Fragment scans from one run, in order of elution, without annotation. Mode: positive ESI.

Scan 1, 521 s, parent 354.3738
89.0605 47; 117.0619 45; 135.1158 32; 149.0556 41; 155.0889 36; 170.0823 65; 227.1328 47; 251.2323 61; 254.8675 32; 282.2698 34; 285.3080 79; 298.3081 32; 309.2841 67; 325.2002 36; 332.3085 51; 337.0334 45; 350.2608 55; 354.3760 999

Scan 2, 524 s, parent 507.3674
81.0712 97; 97.1009 125; 159.0983 83; 177.1090 94; 221.1299 90; 227.1989 149; 230.8651 73; 254.2453 90; 283.2659 62; 285.0247 62; 311.2975 62; 312.2955 62; 325.2597 101; 337.2614 80; 339.3305 90; 362.3516 80; 504.2991 135; 507.3632 999

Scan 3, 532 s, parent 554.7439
81.0326 133; 99.0816 145; 108.0884 173; 115.0762 370; 117.0908 999; 118.0900 99; 146.1134 196; 175.1328 688; 186.1238 441; 215.1451 237; 227.2018 105; 233.1748 166; 244.1658 194; 245.1981 110; 282.2856 120; 291.2194 122; 313.2047 107; 331.2104 122

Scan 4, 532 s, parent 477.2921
98.9478 39; 98.9838 999; 100.9890 38; 116.9940 150; 133.0846 42; 253.0432 109; 267.1713 162; 283.2646 63; 309.1105 139; 327.1275 40; 365.1652 225; 392.9729 46; 421.2278 143; 422.2248 38; 435.3651 233; 436.3588 109; 475.2970 69; 475.3970 104

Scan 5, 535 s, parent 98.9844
82.7521 81; 98.9833 999

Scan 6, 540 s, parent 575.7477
81.0319 139; 99.0826 75; 101.0959 81; 115.0730 97; 117.0899 962; 137.1084 69; 146.1145 86; 157.0996 75; 175.1325 999; 186.1228 227; 187.1261 74; 204.1513 115; 215.1506 91; 233.1744 257; 262.1965 81; 287.1734 71; 352.2461 86; 573.3649 127

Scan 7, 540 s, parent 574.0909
81.0303 186; 115.0710 147; 117.0898 999; 118.0961 250; 157.1191 165; 175.1323 617; 186.1201 235; 215.1454 189; 227.2038 177; 228.2004 125; 233.1745 599; 244.1690 202; 273.1900 211; 313.1880 140; 352.2603 168; 429.2800 208; 506.3329 119; 571.4183 177

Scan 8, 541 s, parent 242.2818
85.1020 103; 143.0858 19; 172.9767 14; 200.2009 21; 242.2840 999

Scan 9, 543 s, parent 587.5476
108.0825 40; 117.0890 115; 179.1116 39; 186.1260 69; 233.1709 48; 244.1734 42; 263.0859 46; 311.2895 38; 366.2791 47; 419.1176 73; 475.1831 76; 531.2487 61; 540.2082 54; 584.4960 45; 585.4094 113; 585.4739 99; 586.0402 116; 587.5526 999

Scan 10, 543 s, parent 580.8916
117.0882 250; 186.1347 151; 207.1369 145; 215.1490 253; 227.2045 314; 228.2068 250; 244.1683 194; 255.2271 345; 280.2736 114; 282.2847 240; 291.2159 170; 295.2254 179; 306.2061 114; 313.1948 166; 371.2253 173; 564.5359 278; 579.2513 123; 580.8962 999

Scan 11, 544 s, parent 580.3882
81.0302 130; 99.0825 126; 115.0730 71; 116.0776 67; 117.0887 227; 227.1981 251; 242.2499 71; 244.1713 107; 253.2498 69; 255.2296 253; 265.8736 91; 282.2798 190; 380.2544 130; 413.0717 67; 467.8056 77; 535.5252 83; 578.4172 109; 580.3848 999

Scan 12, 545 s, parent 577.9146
81.0323 537; 115.0772 183; 117.0906 999; 157.1147 262; 175.1319 833; 186.1246 934; 215.1467 301; 227.1952 188; 233.1752 907; 244.1698 270; 273.1862 327; 282.2820 249; 302.2057 249; 505.8672 201; 575.3864 340; 575.4341 257; 576.3901 292; 577.9073 292

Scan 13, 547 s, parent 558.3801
81.0672 319; 87.0417 793; 89.0764 309; 124.0836 999; 125.0891 330; 175.1292 711; 183.0623 433; 199.1452 330; 227.1981 381; 280.0988 371; 283.2590 330; 302.2529 371; 375.3638 412; 447.2546 402; 473.2818 350; 515.3149 330; 522.2547 361; 555.3848 608

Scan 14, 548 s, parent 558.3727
82.0342 139; 87.0425 462; 90.0617 143; 117.0894 126; 123.1155 122; 124.0890 227; 125.0832 185; 175.1333 176; 185.1142 118; 204.1465 311; 217.1419 109; 243.1572 168; 313.2183 155; 370.3394 122; 371.2176 134; 515.2993 218; 555.6537 130; 558.3741 999

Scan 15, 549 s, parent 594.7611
81.0300 146; 87.0453 234; 108.0876 102; 115.0744 354; 117.0901 999; 118.0949 114; 166.1282 120; 175.1345 683; 176.1366 106; 186.1238 554; 204.1510 167; 221.1613 165; 233.1734 584; 234.1849 108; 244.1650 136; 273.1903 187; 310.3132 427; 327.3362 130

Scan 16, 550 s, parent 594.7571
87.0427 105; 108.0862 145; 117.0913 999; 133.0878 102; 146.1131 177; 166.1247 128; 175.1333 662; 176.1393 171; 186.1268 237; 215.1454 230; 233.1725 226; 242.1922 90; 244.1645 215; 273.1930 92; 291.2164 284; 310.3140 162; 311.2977 117; 349.2565 117

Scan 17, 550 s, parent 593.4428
81.0310 353; 81.0707 195; 87.0406 175; 99.0797 152; 117.0903 999; 118.0963 150; 175.1306 423; 176.1345 130; 186.1267 525; 215.1452 203; 233.1746 483; 285.0115 138; 291.2120 124; 309.3242 141; 310.3088 528; 311.2936 152; 389.2562 135; 591.7333 152

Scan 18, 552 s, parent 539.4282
87.0442 189; 111.1207 59; 133.0880 57; 205.1063 111; 256.3201 80; 281.2937 174; 282.2805 999; 283.2422 71; 294.2398 61; 299.3059 151; 311.2833 67; 355.0674 73; 372.2208 71; 401.3943 73; 537.5336 517; 537.6225 96; 537.8200 88; 539.4261 616

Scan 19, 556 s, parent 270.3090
85.0992 871; 107.0846 999; 108.9399 589; 185.0952 615; 199.1773 666; 227.0889 461

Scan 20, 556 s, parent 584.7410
87.0433 133; 99.0796 129; 117.0907 999; 118.0930 189; 146.1120 117; 171.1395 88; 175.1348 735; 204.1568 140; 233.1780 473; 255.2342 85; 282.2814 124; 291.2221 187; 317.8957 87; 367.2757 114; 581.3845 92; 581.4386 350; 582.3420 90; 582.4320 111

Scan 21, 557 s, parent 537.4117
128.1564 73; 136.1231 92; 145.0833 62; 198.9098 161; 201.0927 69; 222.1873 71; 223.2045 96; 264.2658 60; 281.2900 90; 281.7153 67; 282.2348 60; 282.2794 999; 283.2782 117; 284.2736 64; 299.2978 85; 360.7450 78; 499.2622 85; 537.4179 983

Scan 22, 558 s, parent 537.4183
82.0739 90; 98.9829 96; 135.0796 96; 171.1365 93; 198.9103 170; 199.1357 116; 228.2052 106; 256.2661 93; 281.2995 145; 282.2789 999; 283.2766 202; 284.2754 161; 299.3164 186; 342.0180 96; 365.2545 177; 534.5097 93; 534.5613 135; 537.4141 807

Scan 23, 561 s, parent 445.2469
111.1163 48; 147.1182 57; 167.0370 119; 175.1317 78; 185.1281 95; 356.3247 48; 399.2234 69; 399.2461 110; 442.2791 51; 443.3374 555; 443.5445 63; 445.2410 999

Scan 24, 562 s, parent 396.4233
81.0687 33; 89.0590 39; 101.0603 40; 143.0088 33; 160.0783 31; 187.1398 28; 200.2010 89; 201.2109 30; 207.1159 30; 256.2644 58; 284.2948 34; 317.6646 45; 337.1537 33; 338.1198 54; 354.3689 26; 357.1837 36; 380.3079 42; 396.4187 999

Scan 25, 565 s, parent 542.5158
76.0368 33; 87.0446 33; 117.0909 60; 240.2702 85; 252.2687 266; 253.2764 64; 254.2770 53; 270.2820 362; 271.2809 58; 272.2620 86; 282.2882 65; 283.2638 32; 506.4930 186; 524.5016 759; 525.5084 286; 526.5113 66; 540.5242 47; 542.5182 999

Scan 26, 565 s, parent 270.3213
84.0880 265; 85.1007 999; 135.1212 277; 175.1485 229; 205.1936 229; 228.2269 265; 250.2169 313

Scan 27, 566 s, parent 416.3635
115.0559 21; 119.0858 45; 123.0802 64; 144.0704 27; 149.0969 68; 150.0666 54; 151.0757 695; 152.0778 49; 153.1650 23; 157.0702 37; 176.0803 30; 177.0919 105; 190.1287 21; 191.1083 176; 192.1110 45; 205.1230 30; 323.2921 28; 416.3665 999

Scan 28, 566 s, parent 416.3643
119.0865 50; 122.0727 36; 123.0817 30; 124.0837 24; 135.0813 21; 138.0659 20; 150.0666 99; 151.0749 504; 152.0773 41; 165.0895 28; 177.0893 94; 191.1052 70; 205.1215 62; 219.1423 21; 220.1466 23; 373.3080 21; 414.3336 20; 416.3641 999

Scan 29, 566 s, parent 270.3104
99.0820 432; 101.0704 702; 184.2073 999; 192.0762 675; 197.1906 945; 214.1093 486; 226.2582 648

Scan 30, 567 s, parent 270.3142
85.1023 107; 93.9177 44; 227.2589 40; 270.3173 999

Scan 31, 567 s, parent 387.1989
113.1270 112; 123.0831 86; 131.0808 115; 147.1141 69; 177.1283 60; 256.2374 63; 306.1727 92; 310.1563 75; 323.3242 66; 339.3511 69; 341.1615 55; 341.1974 393; 341.3474 66; 342.2137 92; 354.2812 75; 385.2546 273; 385.3312 60; 387.1994 999

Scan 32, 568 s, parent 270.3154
83.0851 35; 140.0126 35; 152.1389 38; 189.1288 26; 196.0987 35; 212.1728 26; 270.3178 999

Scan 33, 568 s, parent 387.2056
163.0974 102; 168.0717 144; 171.1644 102; 174.1191 86; 201.0318 106; 223.0747 86; 225.0364 77; 231.1540 106; 299.0601 61; 304.3061 77; 341.1976 118; 342.1959 64; 371.2303 61; 385.1793 157; 385.2236 83; 385.2594 179; 385.2901 237; 387.2027 999

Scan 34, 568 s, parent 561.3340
111.0806 67; 123.1135 69; 124.0871 95; 145.0854 74; 196.1292 90; 282.2781 574; 289.9123 100; 298.2791 72; 309.3286 220; 310.3125 510; 321.2764 82; 383.3188 69; 457.2714 108; 515.3190 300; 516.3232 69; 518.3256 77; 559.3799 999; 559.5034 108

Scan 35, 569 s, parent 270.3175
95.0880 57; 115.0765 30; 136.1210 59; 230.1407 35; 252.2325 46; 254.1602 26; 270.3170 999

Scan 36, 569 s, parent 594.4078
87.0452 417; 89.0583 112; 117.0895 362; 119.0828 193; 175.1317 305; 200.1212 119; 300.0586 108; 309.3281 247; 310.3095 901; 311.3137 173; 327.3356 119; 363.2149 149; 375.3046 108; 379.3438 108; 433.2844 149; 588.4324 129; 591.3832 186; 594.4091 999

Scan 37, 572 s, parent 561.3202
116.0813 65; 124.0886 155; 125.0866 78; 151.0925 75; 168.0793 65; 227.1976 88; 282.2791 407; 299.3111 101; 309.3245 67; 310.3105 369; 393.2245 63; 471.4195 65; 473.2722 59; 515.3088 164; 518.9859 71; 559.3795 999; 559.5184 185; 561.3240 649

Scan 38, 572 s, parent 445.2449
99.0773 76; 159.9668 36; 165.0908 44; 236.0661 57; 236.1155 34; 275.1996 44; 319.2215 57; 337.2324 53; 341.1905 34; 343.2455 42; 396.3762 55; 399.2307 90; 400.2368 48; 402.3128 46; 443.3355 229; 445.2433 999

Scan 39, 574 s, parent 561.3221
87.0470 74; 108.0842 65; 126.0632 86; 175.1303 70; 206.1395 65; 212.1696 72; 215.1253 65; 234.1824 81; 264.2627 68; 267.1725 68; 281.3033 101; 282.2816 273; 310.2120 70; 310.3142 284; 559.2732 90; 559.3792 936; 559.5253 142; 561.3256 999

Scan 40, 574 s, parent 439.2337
98.9839 999; 111.1143 37; 114.1354 37; 116.9958 202; 118.9922 40; 139.1071 41; 227.2002 41; 242.2889 35; 268.1898 41; 268.2608 46; 397.4119 37; 419.1707 43; 424.2644 54; 436.3651 86; 437.1883 115; 437.2476 69; 437.3806 55; 439.2398 57

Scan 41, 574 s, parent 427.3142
90.9747 270; 99.0551 392; 135.0765 459; 163.1102 365; 165.0888 999; 205.1252 270; 237.7477 378; 239.1494 311; 267.1438 473; 299.1128 486; 300.0683 324; 389.1854 351; 401.3443 324; 424.4873 230; 425.4843 270

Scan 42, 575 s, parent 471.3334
115.0757 72; 161.0836 57; 175.1494 57; 181.1945 44; 190.9106 74; 270.2394 52; 329.1608 41; 381.3756 65; 468.3992 89; 468.5277 57; 469.2116 46; 469.2912 50; 471.3278 999

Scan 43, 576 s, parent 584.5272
149.0692 94; 236.1689 109; 252.2698 393; 270.2791 232; 271.2709 96; 314.2607 101; 393.9572 96; 396.8768 94; 476.4879 94; 506.4952 133; 524.5018 999; 525.5052 432; 566.5156 585; 567.5256 208; 581.2861 101; 582.3713 580; 582.8617 299; 584.5317 905

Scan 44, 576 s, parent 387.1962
75.0391 51; 91.0516 59; 119.0866 59; 164.1495 39; 218.9146 34; 243.2401 39; 283.1437 51; 327.2022 41; 339.3494 83; 341.1964 85; 342.1877 81; 371.2258 57; 385.2030 45; 385.2560 227; 387.1980 999

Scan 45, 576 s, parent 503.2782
121.0661 87; 204.1265 72; 250.2591 44; 270.2315 41; 283.2937 77; 314.0857 95; 344.1779 51; 363.1587 69; 369.3759 64; 373.2281 59; 399.2405 105; 457.2745 169; 459.2928 113; 478.2258 92; 500.4966 46; 501.3042 125; 501.3566 282; 503.2857 999

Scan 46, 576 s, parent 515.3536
85.1000 84; 98.9839 162; 143.1118 71; 150.1089 53; 151.0943 51; 255.2354 63; 282.1365 58; 283.2662 56; 284.2822 66; 315.1806 66; 360.1993 91; 435.3654 119; 457.2695 56; 469.3142 58; 513.3348 99; 513.4382 81; 513.5041 86; 515.3536 999

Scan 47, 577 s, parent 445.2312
107.9689 524; 149.0927 638; 169.0988 393; 211.1493 524; 212.1441 360; 263.1338 377; 300.9958 360; 386.0556 524; 391.1910 360; 399.2484 295; 400.2234 491; 407.1995 311; 424.2345 295; 442.3641 491; 442.4092 311; 443.2952 737; 443.3345 999; 443.3795 360

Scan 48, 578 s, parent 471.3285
165.0411 80; 358.7435 43; 397.2546 40; 425.2828 57; 427.2768 66; 433.3779 43; 450.4578 38; 453.3509 40; 468.2732 47; 468.5540 45; 469.3037 92; 469.3813 62; 471.3314 999

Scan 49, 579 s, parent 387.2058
167.0625 36; 226.0291 41; 266.1777 34; 284.1569 43; 295.1898 52; 299.0710 31; 339.3365 33; 341.1906 84; 342.1851 41; 351.2690 33; 370.3423 34; 371.2475 72; 372.2665 43; 385.1278 34; 385.1779 49; 385.2138 69; 385.2620 254; 387.2006 999

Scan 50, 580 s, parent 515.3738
84.0428 999; 87.0417 305; 98.9845 486; 171.1140 417; 181.9522 291; 183.9448 361; 185.1204 514; 190.9018 305; 225.1087 389; 274.1772 291; 300.2218 319; 307.1142 652; 366.3471 347; 387.2856 333; 469.3165 417; 475.4170 319; 513.3265 361; 513.5019 916

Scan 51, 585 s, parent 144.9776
121.8560 37; 121.9654 999; 131.9625 235

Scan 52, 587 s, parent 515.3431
81.0306 307; 84.0472 372; 98.9831 435; 133.0890 307; 153.1577 346; 177.9566 282; 253.1477 435; 270.1219 307; 292.8126 372; 422.2364 307; 450.0540 410; 454.4464 384; 468.3736 269; 471.3472 397; 478.3462 320; 513.3251 410; 513.3779 704; 513.5172 999

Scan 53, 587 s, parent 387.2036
170.0769 59; 341.1897 169; 342.2080 56; 372.2449 54; 385.2589 299; 385.3445 54; 387.1990 999

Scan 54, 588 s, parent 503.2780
87.0595 90; 135.1212 51; 175.1435 49; 178.9975 45; 215.1343 58; 215.1738 45; 314.8331 51; 368.2878 60; 374.2929 41; 399.2435 71; 437.9783 71; 457.2638 73; 458.2841 69; 477.8072 45; 499.4267 41; 501.0805 43; 501.3383 129; 503.2807 999

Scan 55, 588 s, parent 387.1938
90.9745 24; 95.0826 26; 134.0689 27; 163.1486 38; 183.0471 24; 239.0641 24; 302.1651 31; 324.3196 42; 338.3474 30; 341.1946 29; 341.3298 26; 342.1926 25; 361.3558 32; 383.3065 30; 384.9517 24; 385.2565 107; 385.2825 93; 387.1994 999

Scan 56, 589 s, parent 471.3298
136.1251 66; 295.8140 66; 302.8021 70; 390.9286 46; 409.1613 34; 409.3738 52; 425.2933 66; 442.3468 32; 451.3621 70; 468.4151 46; 468.5552 106; 469.2423 44; 471.3313 999

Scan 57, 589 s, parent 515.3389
84.0424 999; 168.9248 400; 176.0440 739; 177.9602 819; 190.9077 759; 203.1833 699; 204.1772 500; 257.2710 859; 283.2628 480; 364.3673 480; 368.1053 400; 457.3633 720; 476.3907 580; 477.1841 640; 496.3370 459; 512.3426 440; 512.3815 659; 513.3560 640

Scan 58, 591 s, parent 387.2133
111.1153 209; 165.0811 209; 253.1397 145; 283.0319 201; 285.1526 161; 324.3123 306; 339.3413 201; 341.1990 258; 342.1319 129; 344.9938 290; 346.9677 161; 355.0765 209; 371.2283 153; 384.4185 282; 385.2556 645; 385.2882 999

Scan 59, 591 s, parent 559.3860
85.0481 61; 87.0418 165; 124.0871 90; 134.0877 63; 145.0846 48; 178.1395 59; 284.2859 48; 363.3100 54; 415.2145 42; 423.3159 46; 429.2776 42; 457.2730 124; 469.3190 42; 515.3310 132; 526.0572 42; 556.4099 101; 557.4056 98; 559.3837 999

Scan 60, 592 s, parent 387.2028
141.0821 38; 177.1132 61; 201.0528 48; 221.0592 32; 283.1479 32; 284.2234 31; 341.1969 140; 344.7479 25; 365.9692 26; 371.2256 38; 385.2563 262; 385.3032 75; 387.1998 999

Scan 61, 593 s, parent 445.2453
299.1472 37; 325.2299 46; 396.2706 39; 399.2314 50; 442.3129 44; 443.2899 140; 443.3342 236; 445.2433 999

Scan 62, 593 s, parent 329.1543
79.0549 102; 90.9724 55; 136.0321 68; 149.1329 68; 283.1494 99; 284.8127 68; 305.9749 52; 313.2036 94; 313.2631 57; 323.9521 55; 329.1584 999

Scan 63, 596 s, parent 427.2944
90.9771 47; 172.9833 92; 210.1076 89; 212.2330 55; 272.9716 59; 283.1585 47; 297.0916 55; 300.1893 57; 362.3657 64; 391.2421 45; 403.7504 52; 424.4532 117; 425.2181 40; 425.3245 59; 425.4598 55; 427.3000 999

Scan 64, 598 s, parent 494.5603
87.0436 119; 94.0887 42; 98.9847 131; 136.1172 29; 143.1064 33; 172.9822 30; 237.9962 33; 267.1768 33; 270.3149 32; 271.0226 51; 273.7846 41; 277.8153 29; 313.2321 35; 356.8763 33; 435.3065 27; 435.3691 50; 479.3938 38; 494.5635 999

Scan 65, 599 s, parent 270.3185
82.9460 20; 85.1013 106; 100.0727 30; 189.1110 18; 209.1565 27; 270.3151 999

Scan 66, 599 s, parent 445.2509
84.0186 74; 141.0902 66; 205.1069 70; 284.1595 74; 341.0691 46; 357.1704 48; 389.2494 52; 399.2497 157; 401.1513 52; 425.3167 52; 443.1714 55; 443.3030 210; 443.3343 345; 445.2459 999

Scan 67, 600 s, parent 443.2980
87.0448 400; 107.9674 621; 133.0831 422; 160.1243 355; 204.1327 444; 214.1115 289; 325.2563 355; 341.1939 255; 370.3333 222; 378.9745 189; 400.2404 344; 419.9729 255; 440.2086 289; 440.3454 377; 440.5126 433; 441.2818 455; 441.3422 189; 443.3012 999

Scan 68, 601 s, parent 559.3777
87.0429 70; 89.0569 56; 124.0899 59; 184.8961 56; 187.1371 49; 264.2755 61; 309.2727 51; 322.7240 91; 375.7090 96; 457.2372 82; 515.3204 82; 537.7860 77; 556.3732 178; 556.5133 59; 557.1947 77; 557.3103 49; 557.4378 82; 559.3824 999

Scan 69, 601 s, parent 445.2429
107.9649 58; 185.1376 51; 257.1070 51; 299.1675 77; 313.3097 53; 399.2307 157; 400.2353 55; 402.2353 60; 403.3091 89; 407.0200 55; 425.3464 68; 426.3223 60; 427.7959 89; 437.4548 80; 443.2381 97; 443.2948 249; 443.3248 290; 445.2403 999

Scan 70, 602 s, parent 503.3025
115.0735 679; 117.9052 717; 171.1203 434; 245.1449 490; 286.8140 603; 311.2940 490; 399.2320 547; 437.0067 679; 437.1991 641; 447.2665 584; 457.2809 999; 458.2884 471; 500.3637 641; 500.4839 735; 500.8257 471; 501.3519 942; 501.3904 830; 501.5378 584

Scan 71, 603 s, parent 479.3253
98.9832 537; 125.9807 47; 241.2153 39; 267.1656 33; 281.1404 31; 285.9324 37; 311.1343 107; 345.2333 30; 435.3552 150; 436.3719 45; 441.0507 56; 460.2803 31; 476.2893 42; 477.2602 56; 477.3217 52; 479.3258 999

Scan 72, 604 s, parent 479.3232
98.9817 228; 124.9415 62; 197.1276 101; 232.1465 73; 267.1656 84; 268.1730 70; 283.1762 73; 311.1414 124; 408.9485 79; 419.2400 65; 421.2037 59; 421.8307 59; 436.9785 59; 479.3277 999

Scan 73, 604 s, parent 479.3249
98.9833 572; 123.1178 62; 124.9273 62; 196.1668 45; 235.0586 55; 253.2663 82; 268.1560 67; 284.0004 102; 307.0272 77; 311.1317 245; 363.2859 85; 396.1427 57; 406.2943 50; 431.2864 85; 435.3512 110; 436.3720 62; 445.4015 55; 479.3224 999

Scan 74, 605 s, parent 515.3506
98.9832 61; 171.0122 40; 176.9583 44; 256.2464 99; 257.2761 76; 345.0910 44; 345.2526 38; 350.9391 44; 453.3036 44; 458.3308 40; 467.3186 72; 469.3414 74; 470.0562 42; 489.8021 53; 496.9793 49; 512.5063 72; 513.3438 167; 515.3550 999

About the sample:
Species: Homo sapiens
MS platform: maXis impact HD
Study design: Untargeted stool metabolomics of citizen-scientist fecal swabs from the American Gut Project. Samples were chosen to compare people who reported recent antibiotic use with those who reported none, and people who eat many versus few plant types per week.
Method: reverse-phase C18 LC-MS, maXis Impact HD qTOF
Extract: 90% ethanol-water
Material: stool (fecal swab)
Dataset: American Gut Phase 1 - Metabolomics
